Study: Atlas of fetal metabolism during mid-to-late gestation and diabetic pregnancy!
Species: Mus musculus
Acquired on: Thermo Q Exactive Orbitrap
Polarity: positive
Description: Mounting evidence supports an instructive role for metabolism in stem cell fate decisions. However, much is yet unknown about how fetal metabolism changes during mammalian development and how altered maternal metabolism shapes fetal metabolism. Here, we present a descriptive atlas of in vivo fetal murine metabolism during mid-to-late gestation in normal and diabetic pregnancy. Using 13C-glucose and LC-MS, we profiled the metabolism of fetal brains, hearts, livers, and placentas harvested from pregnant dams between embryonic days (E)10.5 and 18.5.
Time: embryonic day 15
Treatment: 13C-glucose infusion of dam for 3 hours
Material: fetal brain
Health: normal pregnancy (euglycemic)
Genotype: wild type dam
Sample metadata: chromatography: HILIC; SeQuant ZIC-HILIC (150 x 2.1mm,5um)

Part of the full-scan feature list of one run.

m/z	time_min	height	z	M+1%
245.1484	5.75	1.0e5	-	-
212.1306	5.75	6.6e4	-	-
152.0675	5.75	2.1e4	-	-
267.1188	5.80	2.2e5	1	15
174.0380	5.80	1.1e5	-	-
130.0825	5.80	6.2e4	-	-
381.1782	5.80	5.3e4	-	-
192.1224	5.80	3.4e4	-	-
224.0577	5.80	2.9e4	-	-
115.0502	5.86	2.2e5	-	-
155.0422	5.86	3.7e4	-	-
190.0120	5.86	3.7e4	-	-
416.0265	5.86	3.6e4	-	-
316.1141	5.86	2.4e4	-	-
217.1175	5.86	2.4e4	-	-
248.1231	5.91	2.2e5	1	15
387.1416	5.91	1.3e5	-	-
160.0340	5.91	8.6e4	-	-
433.3292	5.91	4.8e4	-	-
256.0475	5.91	4.4e4	-	-
90.0552	5.91	3.9e4	-	-
262.0906	5.91	2.8e4	-	-
428.2379	5.91	2.8e4	-	-
70.0633	5.91	2.5e4	-	-
354.2009	5.96	1.6e5	1	25
170.0884	5.96	1.1e5	-	-
226.0443	5.96	1.0e5	-	-
253.1149	5.96	9.4e4	-	-
154.0260	5.96	8.0e4	-	-
498.2788	5.96	8.0e4	-	-
123.0439	5.96	7.3e4	-	-
232.1305	5.96	7.2e4	-	-
279.1000	5.96	6.4e4	-	-
327.1455	5.96	6.3e4	-	-
313.1510	5.96	6.0e4	-	-
212.0147	5.96	5.8e4	-	-
212.0727	5.96	5.2e4	-	-
211.1047	5.96	4.4e4	-	-
445.1629	5.96	4.3e4	-	-
182.0530	5.96	4.2e4	-	-
227.1382	5.96	4.1e4	-	-
368.1656	5.96	3.6e4	-	-
117.1069	6.02	1.8e5	-	-
286.1749	6.02	1.4e5	-	-
147.0435	6.02	1.2e5	-	-
309.1465	6.02	1.2e5	-	-
254.1226	6.02	1.1e5	-	-
176.0911	6.02	1.0e5	-	-
234.1431	6.02	1.0e5	-	-
119.0488	6.02	1.0e5	-	-
371.1116	6.02	8.4e4	-	-
231.1700	6.02	6.2e4	-	-
284.0977	6.02	5.9e4	-	-
330.1674	6.02	5.5e4	-	-
350.1002	6.02	5.3e4	-	-
152.0703	6.02	4.4e4	-	-
146.1646	6.02	4.1e4	-	-
212.1155	6.02	4.1e4	-	-
428.2058	6.02	4.1e4	-	-
365.2053	6.02	2.5e4	-	-
245.1055	6.02	2.3e4	-	-
297.1433	6.07	8.9e4	-	-
204.0624	6.07	6.4e4	-	-
393.1673	6.07	5.6e4	-	-
188.0345	6.12	2.0e5	-	-
158.0919	6.12	1.0e5	-	-
229.1539	6.12	1.0e5	-	-
219.1331	6.12	7.0e4	-	-
369.2115	6.12	4.8e4	-	-
276.1946	6.12	4.8e4	-	-
337.1592	6.12	4.5e4	-	-
157.0968	6.17	8.7e4	-	-
163.1322	6.17	4.6e4	-	-
106.0863	6.17	4.2e4	-	-
160.1092	6.23	2.0e5	-	-
160.1541	6.23	1.9e5	-	-
160.0784	6.23	1.9e5	-	-
213.0628	6.23	1.3e5	-	-
222.0964	6.23	1.3e5	-	-
364.1154	6.23	1.2e5	-	-
116.0965	6.23	8.7e4	-	-
154.0438	6.23	4.2e4	-	-
290.1698	6.23	3.0e4	-	-
160.1120	6.28	2.0e5	-	-
203.1384	6.28	1.5e5	-	-
161.1299	6.28	9.9e4	-	-
167.1536	6.28	8.4e4	-	-
160.1188	6.28	8.0e4	-	-
160.1232	6.28	7.5e4	-	-
123.0402	6.28	6.6e4	-	-
212.0628	6.28	6.5e4	-	-
247.1280	6.28	6.5e4	-	-
102.0914	6.28	4.7e4	-	-
175.1321	6.28	4.6e4	-	-
160.1060	6.28	4.1e4	-	-
85.0274	6.28	4.0e4	-	-
238.0913	6.28	3.9e4	-	-
407.1086	6.33	6.7e4	-	-
176.1041	6.33	6.6e4	-	-
148.0421	6.33	4.9e4	-	-
150.0754	6.33	4.2e4	-	-
158.0809	6.33	4.1e4	-	-
386.1938	6.33	3.9e4	-	-
349.2066	6.33	3.4e4	-	-
183.0426	6.38	8.6e4	-	-
262.1276	6.38	7.4e4	-	-
139.0174	6.38	6.9e4	-	-
144.1014	6.38	6.4e4	-	-
230.0415	6.38	5.1e4	-	-
269.0385	6.43	1.6e5	-	-
160.0804	6.43	1.5e5	-	-
181.0074	6.43	7.5e4	-	-
213.0151	6.43	5.5e4	-	-
175.0460	6.43	5.3e4	-	-
112.0756	6.43	3.4e4	-	-
220.0807	6.43	3.3e4	-	-
104.0422	6.43	2.9e4	-	-
334.1710	6.43	2.8e4	-	-
129.0656	6.43	2.3e4	-	-
180.0862	6.48	1.0e5	-	-
256.1645	6.48	9.7e4	-	-
168.0760	6.48	6.4e4	-	-
342.2007	6.48	6.0e4	-	-
228.0528	6.48	5.2e4	-	-
236.1490	6.48	4.2e4	-	-
274.1021	6.48	3.2e4	-	-
259.0915	6.48	3.2e4	-	-
260.0731	6.48	3.1e4	-	-
254.0683	6.48	3.1e4	-	-
334.1381	6.48	2.9e4	-	-
266.1225	6.48	2.4e4	-	-
224.0520	6.48	2.3e4	-	-
344.0873	6.54	1.6e5	1	17
203.0736	6.54	1.6e5	-	-
192.0495	6.54	1.3e5	-	-
204.0771	6.54	1.1e5	-	-
225.0708	6.54	7.4e4	-	-
248.1118	6.54	5.9e4	-	-
440.2040	6.54	5.8e4	-	-
164.0660	6.54	5.1e4	-	-
203.0519	6.54	4.9e4	-	-
257.1482	6.54	4.6e4	-	-
330.1279	6.54	4.5e4	-	-
210.0604	6.54	3.3e4	-	-
228.1069	6.54	3.2e4	-	-
218.1015	6.54	3.0e4	-	-
196.0798	6.54	3.0e4	-	-
208.0445	6.54	2.2e4	-	-
189.1128	6.54	2.1e4	-	-
170.1510	6.54	1.5e4	-	-
332.0739	6.59	1.5e5	-	-
205.0804	6.59	3.6e4	-	-
190.0815	6.59	3.5e4	-	-
533.1922	6.59	2.8e4	-	-
192.0860	6.59	2.7e4	-	-
104.0988	6.59	2.5e4	-	-
360.1385	6.59	2.3e4	-	-
191.1096	6.59	2.2e4	-	-
178.0349	6.59	1.9e4	-	-
241.1283	6.65	1.3e5	-	-
280.2622	6.65	2.9e4	-	-
100.0758	6.65	2.6e4	-	-
733.5531	6.65	2.3e4	-	-
190.1180	6.65	2.2e4	-	-
220.0630	6.65	2.1e4	-	-
360.0607	6.65	1.9e4	-	-
150.1201	6.65	1.8e4	-	-
487.2107	6.65	1.8e4	-	-
193.0813	6.65	1.4e4	-	-
204.0972	6.70	1.2e5	-	-
574.0924	6.70	6.0e4	-	-
288.0111	6.70	5.6e4	-	-
212.1168	6.70	4.9e4	-	-
292.1013	6.70	4.7e4	-	-
209.0681	6.70	3.7e4	-	-
178.0705	6.70	2.9e4	-	-
102.0915	6.70	2.6e4	-	-
477.1167	6.70	2.6e4	-	-
499.0977	6.70	2.4e4	-	-
221.1034	6.70	2.2e4	-	-
429.1569	6.70	2.0e4	-	-
365.2055	6.70	2.0e4	-	-
782.5637	6.70	1.9e4	-	-
401.2458	6.70	1.8e4	-	-
252.1067	6.70	1.8e4	-	-
406.1302	6.75	1.8e5	1	19
363.1050	6.75	1.6e5	-	-
266.0292	6.75	1.3e5	-	-
164.0288	6.75	1.3e5	-	-
120.0830	6.75	1.1e5	-	-
503.2062	6.75	1.0e5	-	-
384.1482	6.75	9.7e4	-	-
205.1176	6.75	9.1e4	-	-
219.0967	6.75	8.7e4	-	-
385.0868	6.75	7.7e4	-	-
120.0758	6.75	7.6e4	-	-
211.0876	6.75	6.9e4	-	-
120.0563	6.75	6.9e4	-	-
314.0832	6.75	6.7e4	-	-
176.1274	6.75	6.3e4	-	-
